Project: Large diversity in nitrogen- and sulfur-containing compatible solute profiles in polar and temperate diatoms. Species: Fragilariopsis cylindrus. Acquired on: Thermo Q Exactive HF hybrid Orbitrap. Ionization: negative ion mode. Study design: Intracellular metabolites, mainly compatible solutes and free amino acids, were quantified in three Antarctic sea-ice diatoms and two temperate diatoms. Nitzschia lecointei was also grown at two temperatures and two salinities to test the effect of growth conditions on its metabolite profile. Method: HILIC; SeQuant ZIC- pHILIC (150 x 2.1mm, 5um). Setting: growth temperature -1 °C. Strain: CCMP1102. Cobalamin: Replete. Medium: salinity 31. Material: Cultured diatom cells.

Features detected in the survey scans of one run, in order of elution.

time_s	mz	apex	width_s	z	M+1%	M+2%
62	98.024	4.6e5	115	-	-	-
65	136.891	1.2e5	8	-	-	-
65	154.947	9.9e4	6	-	-	-
66	60.957	2.9e5	48	-	-	-
67	61.002	7.5e5	6	-	-	-
67	65.013	2.0e5	8	-	-	-
68	80.011	9.2e4	7	-	-	-
69	122.967	1.2e5	10	-	-	-
69	256.847	7.6e4	5	-	-	-
70	61.017	3.4e5	7	-	-	-
70	61.027	3.0e5	15	-	-	-
71	61.005	2.5e5	32	-	-	-
71	227.565	1.9e5	18	-	-	-
71	206.163	8.9e4	6	-	-	-
75	120.056	3.8e5	11	-	-	-
75	210.059	3.2e5	6	-	-	-
75	118.040	2.9e5	7	-	-	-
75	171.067	2.8e5	6	-	-	-
75	130.040	2.8e5	7	-	-	-
75	131.035	2.6e5	6	-	-	-
75	157.051	2.5e5	12	-	-	-
75	186.078	2.1e5	9	-	-	-
76	283.637	1.2e5	6	-	-	-
77	110.035	1.6e5	9	-	-	-
77	99.019	1.4e5	22	-	-	-
77	133.051	1.4e5	15	-	-	-
77	277.145	1.4e5	57	-	-	-
77	138.066	1.3e5	6	-	-	-
78	60.869	6.4e5	5	-	-	-
78	188.939	1.4e5	15	-	-	-
78	95.024	1.2e5	19	-	-	-
78	216.854	1.2e5	10	-	-	-
78	228.932	1.1e5	8	-	-	-
79	136.891	9.9e4	9	-	-	-
82	283.637	1.0e5	27	-	-	-
82	206.163	1.0e5	7	-	-	-
83	293.177	1.0e5	10	-	-	-
84	214.081	2.5e5	14	-	-	-
84	88.003	2.0e5	7	-	-	-
84	297.153	1.2e5	6	-	-	-
84	60.869	6.9e5	6	-	-	-
84	95.979	3.6e5	128	-	-	-
86	87.008	1.3e5	7	-	-	-
87	239.140	1.5e5	10	-	-	-
88	82.040	6.2e5	6	-	-	-
88	132.056	5.8e5	10	-	-	-
88	65.013	4.7e5	6	-	-	-
88	92.024	3.9e5	7	-	-	-
88	81.045	2.9e5	8	-	-	-
88	68.013	2.6e5	6	-	-	-
88	159.067	2.0e5	9	-	-	-
88	148.051	1.7e5	5	-	-	-
89	61.027	2.9e5	23	-	-	-
89	188.939	1.4e5	7	-	-	-
91	154.947	1.3e5	32	-	-	-
92	213.074	2.7e5	7	-	-	-
92	88.003	1.3e5	19	-	-	-
92	192.911	1.2e5	8	-	-	-
93	80.011	1.2e5	7	-	-	-
93	162.959	7.9e4	12	-	-	-
94	61.017	2.6e5	33	-	-	-
94	121.051	2.4e5	27	-	-	-
94	214.082	1.9e5	6	-	-	-
95	171.011	4.1e5	69	-	-	-
95	107.024	1.3e5	27	-	-	-
95	148.952	1.2e5	17	-	-	-
96	227.559	2.1e5	49	-	-	-
96	206.163	9.3e4	8	-	-	-
96	297.153	1.5e5	25	-	-	-
97	146.965	1.6e5	47	-	-	-
98	293.177	1.1e5	7	-	-	-
99	60.957	3.3e5	49	-	-	-
99	61.004	3.0e5	15	-	-	-
99	227.553	1.8e5	9	-	-	-
99	99.019	1.1e5	25	-	-	-
101	317.140	2.1e5	6	-	-	-
102	61.010	1.6e5	5	-	-	-
102	184.984	1.4e5	7	-	-	-
103	61.027	2.7e5	10	-	-	-
103	77.968	7.0e4	10	-	-	-
104	61.115	7.2e5	12	-	-	-
104	60.869	6.9e5	13	-	-	-
104	239.140	1.6e5	10	-	-	-
104	188.939	1.2e5	13	-	-	-
106	206.163	1.4e5	6	-	-	-
108	134.035	2.1e5	41	-	-	-
108	124.051	1.8e5	7	-	-	-
109	60.967	3.2e5	12	-	-	-
109	121.051	2.8e5	10	-	-	-
109	322.244	2.2e5	6	-	-	-
109	371.078	2.0e5	6	-	-	-
110	227.201	1.7e5	9	-	-	-
111	317.212	1.8e5	8	-	-	-
111	249.186	1.6e5	5	-	-	-
111	309.171	1.2e5	6	-	-	-
111	369.265	1.1e5	7	-	-	-
112	227.550	2.1e5	20	-	-	-
112	100.039	1.0e5	9	-	-	-
113	131.035	1.2e5	7	-	-	-
114	115.075	1.8e5	14	-	-	-
114	226.186	1.5e5	5	-	-	-
114	102.055	1.4e5	8	-	-	-
114	202.186	1.4e5	5	-	-	-
115	401.088	2.9e5	7	-	-	-
115	319.228	1.7e5	9	-	-	-
115	148.051	1.7e5	14	-	-	-
115	61.009	1.7e5	8	-	-	-
115	269.213	1.0e5	9	-	-	-
116	185.154	5.4e5	6	-	-	-
116	187.133	2.5e5	6	-	-	-
117	206.163	1.4e5	15	-	-	-
117	233.155	1.1e5	11	-	-	-
118	183.004	1.6e5	6	-	-	-
118	247.134	1.4e5	6	-	-	-
119	311.187	6.5e5	9	1	32	-
119	263.166	4.0e5	7	-	-	-
119	209.095	1.7e5	5	-	-	-
119	87.008	9.6e4	7	-	-	-
120	173.118	6.0e5	6	-	-	-
120	549.221	2.2e5	7	-	-	-
120	60.869	6.4e5	7	-	-	-
120	61.115	6.4e5	11	-	-	-
120	336.226	2.2e5	10	-	-	-
120	243.196	1.3e5	7	-	-	-
120	148.952	1.2e5	11	-	-	-
121	214.080	3.7e5	13	-	-	-
121	349.202	3.6e5	14	1	29	-
121	499.222	2.1e5	5	-	-	-
121	207.602	2.0e5	8	-	-	-
121	71.013	1.5e5	9	-	-	-
121	265.148	8.4e4	8	-	-	-
122	277.181	7.2e5	9	1	25	-
122	353.234	4.4e5	10	-	-	-
122	92.049	1.8e5	41	-	-	-
122	138.019	1.1e5	19	-	-	-
123	82.040	7.5e5	4	-	-	-
123	65.013	7.3e5	7	-	-	-
123	354.234	4.2e5	9	-	-	-
123	136.051	3.2e5	8	-	-	-
123	61.036	3.1e5	19	-	-	-
123	60.979	2.3e5	43	-	-	-
123	110.035	1.9e5	5	-	-	-
123	138.910	1.0e5	11	-	-	-
123	155.107	1.0e5	5	-	-	-
123	100.039	9.4e4	5	-	-	-
124	272.884	1.1e5	18	-	-	-
125	159.102	2.5e5	7	-	-	-
125	227.546	2.3e5	22	-	-	-
125	331.192	1.4e5	9	-	-	-
125	367.213	1.4e5	6	-	-	-
126	169.086	1.4e5	6	-	-	-
127	61.027	3.1e5	33	-	-	-
127	60.967	2.2e5	10	-	-	-
127	283.637	1.1e5	19	-	-	-
128	295.192	3.4e5	16	-	-	-
128	112.985	3.2e5	9	-	-	-
128	61.017	2.9e5	4	-	-	-
128	352.221	2.8e5	16	-	-	-
128	165.040	1.6e5	14	-	-	-
128	365.197	1.5e5	20	-	-	-
128	307.192	1.3e5	11	-	-	-
129	327.218	4.1e5	8	-	-	-
129	214.081	2.7e5	17	-	-	-
129	199.134	2.6e5	16	-	-	-
129	185.027	1.6e5	6	-	-	-
130	148.952	1.5e5	31	-	-	-
131	356.250	4.2e5	10	-	-	-
131	89.042	1.2e5	7	-	-	-
132	243.081	2.6e5	6	-	-	-
132	215.165	1.3e5	5	-	-	-
132	80.011	9.9e4	13	-	-	-
133	61.115	7.2e5	9	-	-	-
133	60.869	6.9e5	14	-	-	-
133	297.153	1.2e5	13	-	-	-
133	223.134	1.1e5	7	-	-	-
135	408.251	1.1e5	8	-	-	-
136	145.051	6.3e5	8	-	-	-
136	105.045	5.9e5	5	-	-	-
136	68.013	5.0e5	8	-	-	-
136	134.035	4.9e5	7	-	-	-
136	120.056	4.8e5	9	-	-	-
136	118.040	3.8e5	6	-	-	-
136	136.051	3.7e5	7	-	-	-
136	150.066	3.4e5	8	-	-	-
136	157.051	3.4e5	6	-	-	-
136	171.067	3.3e5	7	-	-	-
136	138.066	3.3e5	9	-	-	-
136	133.051	3.3e5	7	-	-	-
136	111.055	3.3e5	24	-	-	-
136	124.051	3.3e5	6	-	-	-
136	148.051	3.0e5	8	-	-	-
136	65.997	3.0e5	7	-	-	-
136	163.062	2.7e5	12	-	-	-
136	159.067	2.6e5	10	-	-	-
136	107.024	2.4e5	7	-	-	-
136	173.082	2.0e5	7	-	-	-
136	95.024	1.6e5	17	-	-	-
136	96.056	1.6e5	10	-	-	-
136	108.056	1.4e5	10	-	-	-
136	111.019	1.2e5	7	-	-	-
